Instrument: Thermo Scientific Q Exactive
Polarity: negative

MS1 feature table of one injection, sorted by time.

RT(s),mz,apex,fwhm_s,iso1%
144,309.280,3.9e4,4,-
145,168.066,6.9e4,23,-
145,307.264,4.3e4,5,-
145,301.217,2.1e5,11,21
145,87.045,1.9e5,36,-
145,379.252,1.6e5,6,25
145,138.056,1.3e5,9,-
145,248.147,5.9e4,7,-
145,177.996,5.7e4,6,-
145,567.535,5.6e4,4,42
146,343.285,1.7e5,5,25
146,134.865,7.0e4,21,-
146,118.004,5.8e4,50,-
147,269.248,4.0e5,5,16
147,134.894,8.5e4,32,-
147,106.041,6.6e4,74,-
147,209.129,6.4e4,6,-
147,171.012,4.4e4,9,-
147,134.866,4.2e4,18,-
147,179.038,3.6e5,63,-
147,76.970,2.7e5,25,-
147,539.503,1.4e5,5,36
147,132.868,1.1e5,21,-
147,107.050,1.0e5,6,-
147,167.836,6.3e4,13,-
147,393.241,6.3e4,6,-
147,247.898,5.7e4,16,-
147,258.239,4.5e4,3,-
148,315.254,4.2e5,6,16
148,253.217,1.7e5,5,20
148,287.611,8.0e4,5,-
148,143.071,7.8e4,21,-
148,277.217,7.0e4,5,-
148,169.833,5.6e4,11,-
148,301.238,4.7e4,6,-
148,351.220,2.4e5,5,16
148,511.472,1.9e5,5,35
148,283.418,1.7e5,3,19
148,91.022,1.6e5,2,-
148,309.170,5.0e4,6,-
148,155.082,4.2e4,32,-
148,248.149,4.0e4,2,-
149,251.013,1.2e5,9,-
149,124.984,5.6e4,16,-
149,187.097,4.2e4,3,-
149,91.055,4.1e4,6,-
149,154.014,4.3e5,10,7
149,241.217,3.9e5,5,15
149,116.934,2.2e5,11,-
149,146.966,2.1e5,19,-
149,339.927,7.7e4,17,-
149,112.971,6.2e4,28,-
150,149.024,2.0e5,8,-
150,201.149,6.1e4,5,-
150,277.181,5.9e4,5,-
150,110.024,5.4e4,16,-
150,195.113,4.4e4,5,-
151,299.201,4.0e5,5,20
151,773.587,2.1e5,7,54
151,180.030,7.9e4,10,-
151,915.597,5.5e4,8,77
151,239.129,5.3e4,8,-
151,119.947,4.9e4,17,-
151,288.619,4.0e4,6,-
151,669.530,4.0e4,7,45
151,236.105,2.5e5,5,12
151,356.171,2.4e5,5,19
151,501.431,7.2e4,7,34
151,771.572,6.7e4,6,61
151,166.051,4.0e4,22,-
152,473.399,2.9e5,7,31
152,91.022,2.7e5,4,-
152,599.488,2.6e5,7,39
152,697.291,2.4e5,7,-
152,167.037,1.7e5,5,-
152,221.154,1.5e5,6,19
152,655.551,1.3e5,8,39
152,213.186,1.3e5,5,13
152,431.139,9.5e4,7,20
152,698.286,6.8e4,7,62
152,329.152,6.2e4,6,-
152,327.265,5.6e4,7,-
152,711.288,5.5e4,7,36
152,767.540,4.7e4,7,59
152,769.556,4.3e4,7,68
152,297.243,3.6e5,5,18
152,148.040,4.4e4,44,-
152,621.473,4.4e4,8,-
153,221.082,1.7e5,5,15
153,253.123,6.9e4,5,-
153,188.951,6.8e4,7,-
154,701.557,7.1e4,7,53
154,150.002,5.0e4,74,-
154,391.288,5.0e4,44,-
154,729.588,4.8e4,8,55
154,233.154,4.2e5,7,15
154,445.084,2.1e5,6,25
154,135.045,1.7e5,73,-
154,615.447,1.3e5,7,39
154,587.416,9.0e4,7,47
154,305.023,6.8e4,6,-
154,698.294,5.6e4,8,-
154,444.248,5.4e4,4,-
154,190.948,4.6e4,6,-
154,163.061,4.3e4,9,-
155,585.328,1.6e5,7,37
155,521.082,8.6e4,7,-
155,601.431,6.7e4,7,32
155,120.045,5.1e4,12,-
155,595.541,5.0e4,7,40
155,585.430,4.0e4,6,-
155,431.087,3.3e5,6,24
155,207.165,7.8e4,2,-
155,390.240,5.1e4,7,-
156,167.037,3.3e5,4,-
156,269.212,2.9e5,5,17
156,132.045,1.6e5,53,-
156,250.145,1.0e5,9,-
156,537.147,9.0e4,6,23
157,505.176,8.0e4,7,-
157,655.421,6.2e4,6,41
157,142.051,5.2e4,7,-
157,291.196,1.9e5,7,20
157,225.062,1.9e5,14,-
157,185.154,1.7e5,6,12
157,537.201,1.3e5,7,-
157,99.009,9.5e4,6,-
157,600.109,4.1e4,5,-
158,283.080,2.4e5,8,21
158,219.175,1.2e5,9,-
158,147.012,8.9e4,7,-
158,168.030,4.7e4,9,-
158,507.084,4.2e4,8,-
159,357.068,1.8e5,7,15
159,220.147,1.3e5,7,-
159,122.024,1.1e5,7,-
159,365.117,1.0e5,6,-
159,299.259,9.4e4,7,-
159,247.170,8.1e4,4,-
159,343.170,4.7e4,4,-
159,76.970,3.2e5,19,-
159,501.415,9.4e4,7,-
159,165.108,6.2e4,6,-
159,165.894,5.0e4,7,-
160,142.917,2.7e5,5,-
160,140.919,2.5e5,5,-
160,252.884,2.4e5,5,-
160,74.990,2.3e5,3,-
160,205.252,2.1e5,5,14
160,242.176,1.4e5,6,-
160,96.009,6.4e4,76,-
160,141.914,4.7e4,5,-
160,139.015,4.1e4,92,-
160,99.926,4.0e4,33,-
160,254.882,2.0e5,5,-
160,473.384,1.9e5,7,33
160,369.051,7.7e4,3,-
160,91.957,7.3e4,5,-
160,120.020,4.9e4,71,-
160,436.040,4.9e4,2,-
160,336.327,4.5e4,3,-
160,450.060,4.3e4,9,-
160,108.021,4.0e4,30,-
161,179.035,3.1e5,12,-
161,416.022,1.2e5,5,-
161,200.093,9.5e4,3,-
161,150.009,8.5e4,9,-
161,349.055,7.6e4,3,-
161,235.181,6.5e4,22,-
161,218.896,6.1e4,6,-
161,121.014,5.9e4,8,-
161,128.035,5.0e4,24,-
161,339.326,4.3e4,3,-
161,169.849,4.2e4,4,-
161,257.733,4.2e4,5,-
161,211.134,3.5e5,6,-
161,225.007,2.2e5,10,-
161,95.025,2.1e5,19,-
161,387.097,2.1e5,9,25
161,93.001,1.6e5,6,-
161,221.104,1.4e5,74,-
161,92.021,1.3e5,5,-
161,191.107,1.0e5,31,-
161,463.095,8.9e4,3,-
161,145.040,8.8e4,2,-
161,267.054,8.7e4,6,-
161,352.213,6.7e4,4,-
161,431.032,6.3e4,3,-
161,538.205,6.3e4,6,-
161,249.051,6.2e4,5,-
161,196.025,5.7e4,12,-
161,156.005,5.6e4,42,-
161,613.541,5.5e4,4,-
161,249.023,5.3e4,4,-
161,112.015,4.7e4,5,-
161,209.154,4.7e4,5,-
161,112.954,4.6e4,4,-
162,454.170,3.8e5,6,20
162,226.024,3.5e5,2,-
162,110.958,3.5e5,29,-
162,283.111,2.3e5,7,-
162,301.023,1.8e5,5,-
162,317.072,1.7e5,4,-
162,253.144,1.6e5,4,-
162,167.020,1.3e5,5,-
162,155.027,1.2e5,45,-
162,467.244,1.2e5,3,-
162,302.165,1.1e5,5,-
162,768.529,1.0e5,6,-
162,436.245,1.0e5,4,-
162,80.893,9.7e4,8,-
162,471.254,9.5e4,2,-
162,598.369,8.5e4,6,-
162,78.896,7.8e4,8,-
162,497.251,6.6e4,2,-
162,487.363,6.6e4,2,-
162,423.305,6.2e4,6,-
162,521.170,4.5e5,7,27
162,300.026,3.6e5,5,-
162,311.295,3.6e5,7,30
162,223.135,3.4e5,5,-
162,389.076,2.4e5,5,-
162,281.106,2.4e5,5,-
162,404.301,2.2e5,4,-
162,253.075,2.2e5,5,-
162,400.306,2.1e5,5,-
162,283.418,2.0e5,4,-
162,539.251,1.9e5,6,-
162,91.020,1.8e5,7,-
162,431.337,1.8e5,5,-
162,210.931,1.8e5,4,-
162,716.612,1.6e5,2,-
162,457.225,1.5e5,4,-
162,498.273,1.4e5,4,-
162,362.186,1.3e5,5,-
162,420.249,1.1e5,5,-
162,405.312,1.0e5,7,-
162,77.453,6.4e4,6,-
163,401.290,3.2e5,6,16
163,241.039,2.3e5,7,-
163,515.431,2.2e5,4,-
163,313.254,1.2e5,7,-
163,524.144,1.1e5,2,-
163,163.896,9.4e4,8,-
163,275.036,4.9e4,8,-
164,421.308,2.6e5,4,-
164,372.065,2.5e5,7,-
164,316.078,1.9e5,7,-
164,497.126,1.1e5,3,-
164,237.044,9.9e4,7,-
164,393.524,8.5e4,4,-
164,523.149,6.0e4,4,-
164,487.399,4.4e5,5,23
164,715.609,3.4e5,6,-
164,227.022,1.9e5,8,-
164,192.048,1.6e5,2,-
164,301.077,1.6e5,4,-
164,85.029,1.4e5,50,-
164,415.306,1.4e5,3,-
164,375.048,1.4e5,7,-
164,300.080,1.3e5,6,-
164,722.598,1.3e5,3,-
164,100.737,1.3e5,8,-
164,393.029,1.1e5,5,-
164,92.050,1.1e5,3,-
164,180.041,5.8e4,12,-
165,164.035,2.2e5,16,-
165,333.091,2.2e5,4,-
165,597.367,2.1e5,6,-
165,130.944,1.8e5,16,-
165,271.228,1.6e5,6,-
165,100.933,6.9e4,11,-
165,84.009,4.2e4,6,-
165,372.275,2.3e5,8,20
165,512.268,1.3e5,6,-
165,357.014,1.1e5,10,-
165,119.976,9.9e4,7,-
165,393.527,9.6e4,7,-
165,223.920,6.4e4,6,-
165,72.255,4.2e4,6,-
166,659.546,4.6e5,6,52
166,115.920,3.4e5,24,-
166,569.335,3.1e5,7,54
166,395.283,2.5e5,6,-
166,239.940,2.3e5,6,-
166,116.928,2.3e5,21,-
166,511.219,2.2e5,7,-
166,666.535,2.1e5,5,-
166,694.567,1.8e5,4,-
166,429.194,1.6e5,6,-
166,75.145,1.5e5,7,-
166,206.009,1.4e5,5,-
166,469.219,1.3e5,6,-
166,376.251,1.2e5,8,-
166,122.975,1.1e5,13,-
166,300.084,1.1e5,5,-
166,74.989,1.0e5,6,-
166,269.248,2.4e5,7,-
166,376.270,2.2e5,8,-
166,763.520,1.2e5,3,-
166,397.280,1.2e5,4,-
166,203.082,1.2e5,6,-
166,300.030,1.1e5,8,-
166,95.952,1.0e5,3,-
166,240.938,8.7e4,4,-
166,223.922,5.3e4,6,-
166,315.063,5.2e4,6,-
167,373.260,3.2e5,5,-
167,267.090,2.5e5,29,-
167,410.198,1.8e5,7,-
167,186.077,1.0e5,3,-
167,80.940,9.8e4,11,-
167,224.134,8.3e4,8,-
167,496.239,5.4e4,4,-
167,97.450,4.4e4,7,-
168,163.076,1.6e5,6,-
168,156.001,1.2e5,6,-
168,232.170,8.2e4,5,-
168,199.134,1.3e5,7,-
168,771.505,1.1e5,6,65
168,352.213,9.2e4,6,-
168,250.002,8.2e4,10,-
168,445.221,7.7e4,5,-
168,130.059,4.1e4,7,-
169,315.058,3.8e5,6,-
169,208.934,3.8e5,14,-
169,265.075,3.3e5,41,-
169,407.256,1.9e5,5,-
169,297.243,1.8e5,7,-
169,443.223,1.7e5,4,-
169,470.242,1.6e5,6,-
169,213.051,1.3e5,6,-
169,476.192,1.2e5,5,-
169,224.165,1.1e5,5,-
169,275.045,1.0e5,8,-
169,375.024,9.0e4,8,-
169,347.244,8.3e4,3,-
169,233.154,7.9e4,5,-
169,385.045,7.7e4,5,-
169,239.129,7.3e4,4,-
169,169.087,6.8e4,49,-
169,78.941,6.4e4,14,-
169,317.054,5.8e4,5,-
169,473.545,5.7e4,4,-
169,279.123,4.0e5,6,24
169,76.970,3.2e5,3,-
169,202.051,2.8e5,6,14
169,743.473,2.5e5,3,-
169,459.332,2.0e5,6,-
169,215.014,1.7e5,5,-
169,493.123,1.5e5,6,-
169,461.348,1.4e5,5,36
169,96.977,1.3e5,14,-
169,316.057,1.2e5,4,-
169,495.120,1.1e5,5,-
169,149.060,1.1e5,6,-
169,213.149,1.0e5,4,-
169,459.202,9.0e4,5,-
169,235.181,8.9e4,4,-
169,377.281,7.6e4,10,-
169,751.458,6.2e4,5,-
169,139.015,6.1e4,5,-
169,453.204,5.7e4,2,-
169,162.019,5.4e4,10,-
169,192.030,5.3e4,7,-
170,165.055,3.2e5,5,-
170,333.228,2.7e5,6,-
170,417.589,2.1e5,3,-
170,457.186,9.6e4,5,-
170,133.066,9.1e4,5,-
170,529.461,7.4e4,6,-
170,489.170,6.3e4,5,-
170,136.991,6.3e4,13,-
170,80.893,5.9e4,14,-
170,472.889,5.8e4,5,-
170,94.951,5.4e4,19,-
170,285.065,4.9e4,10,-
170,313.119,4.7e4,6,-
170,126.859,4.5e4,18,-
170,132.045,1.8e5,6,-
170,221.104,1.6e5,11,-
170,476.275,9.0e4,3,-
170,255.171,7.4e4,5,-
170,301.005,5.3e4,7,-
170,111.020,5.2e4,12,-
170,168.030,4.9e4,4,-
170,436.291,4.5e4,5,-
170,127.003,4.4e4,14,-
170,209.934,4.0e4,3,-
171,433.316,3.7e5,6,32
171,390.537,1.9e5,3,-
171,467.102,7.6e4,5,-
171,373.295,6.9e4,5,-
171,150.002,6.4e4,16,-
171,209.067,6.2e4,4,-
171,119.025,6.0e4,14,-
171,114.019,6.0e4,6,-
171,144.066,5.9e4,34,-
171,99.926,5.4e4,12,-
171,409.272,4.8e4,5,-
